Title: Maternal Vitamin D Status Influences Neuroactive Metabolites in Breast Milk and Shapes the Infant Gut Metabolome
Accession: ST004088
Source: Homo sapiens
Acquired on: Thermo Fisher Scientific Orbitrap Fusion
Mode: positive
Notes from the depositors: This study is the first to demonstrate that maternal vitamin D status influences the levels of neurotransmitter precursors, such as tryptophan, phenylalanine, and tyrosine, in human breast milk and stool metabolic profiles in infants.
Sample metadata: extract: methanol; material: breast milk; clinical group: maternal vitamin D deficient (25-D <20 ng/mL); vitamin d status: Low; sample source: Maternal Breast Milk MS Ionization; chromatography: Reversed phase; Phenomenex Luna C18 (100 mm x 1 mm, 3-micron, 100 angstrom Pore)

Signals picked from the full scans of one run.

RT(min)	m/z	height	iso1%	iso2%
10.62	254.196	2.1e4	-	-
10.63	371.366	1.8e4	-	-
10.63	371.260	1.4e4	-	-
10.63	179.064	1.4e4	-	-
10.66	155.993	1.2e4	-	-
10.72	371.266	1.9e4	-	-
10.73	413.141	3.5e4	-	-
10.74	372.304	2.4e4	-	-
10.76	171.102	1.7e4	-	-
10.77	268.175	1.6e4	-	-
10.77	371.349	1.4e4	-	-
10.81	372.304	2.1e4	-	-
10.83	297.154	1.2e4	-	-
10.84	223.118	1.5e4	-	-
10.85	371.283	1.2e4	-	-
10.89	321.131	1.2e4	-	-
10.90	148.977	2.6e4	-	-
10.91	371.301	7.8e4	-	-
10.91	305.157	7.0e4	16	-
10.92	155.993	1.2e4	-	-
10.95	371.263	1.9e4	-	-
10.95	371.365	2.2e4	-	-
10.98	334.222	1.7e4	-	-
10.99	465.945	3.1e4	53	-
11.02	465.610	4.3e4	-	-
11.02	371.285	1.4e4	-	-
11.02	203.650	1.4e4	-	-
11.06	342.212	2.2e4	-	-
11.06	371.228	1.7e4	-	-
11.07	412.254	1.8e4	-	-
11.07	297.154	1.6e4	-	-
11.09	371.300	7.5e4	-	-
11.09	165.983	1.2e4	-	-
11.11	373.269	1.9e4	-	-
11.13	238.180	1.4e4	-	-
11.15	371.301	9.0e4	20	-
11.15	369.319	1.5e4	-	-
11.16	367.197	1.3e4	-	-
11.17	253.165	5.7e4	-	-
11.18	298.222	5.4e4	-	-
11.21	572.830	1.2e4	-	-
11.22	371.300	7.4e4	29	-
11.23	117.960	5.5e4	-	-
11.23	516.237	2.3e4	-	-
11.23	636.358	2.1e4	-	-
11.23	191.064	1.3e4	-	-
11.24	200.972	4.7e4	-	-
11.24	130.966	2.8e4	-	-
11.24	165.983	1.7e4	-	-
11.24	187.957	1.5e4	-	-
11.24	158.118	1.4e4	-	-
11.24	174.112	1.4e4	-	-
11.24	130.008	2.3e4	-	-
11.24	328.011	2.1e4	-	-
11.24	572.329	2.0e4	-	-
11.24	125.986	1.9e4	-	-
11.24	210.533	1.7e4	-	-
11.24	351.238	1.6e4	-	-
11.24	324.179	1.3e4	-	-
11.24	223.118	1.3e4	-	-
11.25	158.003	6.0e4	-	-
11.25	330.228	5.5e4	-	-
11.25	354.136	2.3e4	-	-
11.25	330.008	1.8e4	-	-
11.25	269.138	1.2e4	-	-
11.26	171.102	1.9e4	-	-
11.26	173.545	1.8e4	-	-
11.26	165.983	1.7e4	-	-
11.26	232.980	1.7e4	-	-
11.26	200.128	1.5e4	-	-
11.26	173.081	1.3e4	-	-
11.27	131.974	6.6e4	-	-
11.27	204.967	3.5e4	-	-
11.27	365.157	2.8e4	-	-
11.27	201.976	1.5e4	-	-
11.27	283.154	1.4e4	-	-
11.27	444.404	1.3e4	-	-
11.27	126.955	1.3e4	-	-
11.27	118.069	1.2e4	-	-
11.27	131.930	1.2e4	-	-
11.27	433.019	1.1e4	-	-
11.28	371.333	7.3e4	-	-
11.28	172.956	5.8e4	-	-
11.28	371.400	2.2e4	-	-
11.28	133.975	1.8e4	-	-
11.28	148.019	1.6e4	-	-
11.28	297.242	1.6e4	-	-
11.28	120.024	1.5e4	-	-
11.28	143.959	1.4e4	-	-
11.28	198.128	1.3e4	-	-
11.28	304.891	1.2e4	-	-
11.28	135.970	1.2e4	-	-
11.29	349.183	9.9e4	20	-
11.29	114.972	3.9e4	-	-
11.29	174.953	1.9e4	-	-
11.29	403.232	1.9e4	-	-
11.29	521.117	1.7e4	-	-
11.29	393.290	1.4e4	-	-
11.29	271.227	1.3e4	-	-
11.29	363.253	1.2e4	-	-
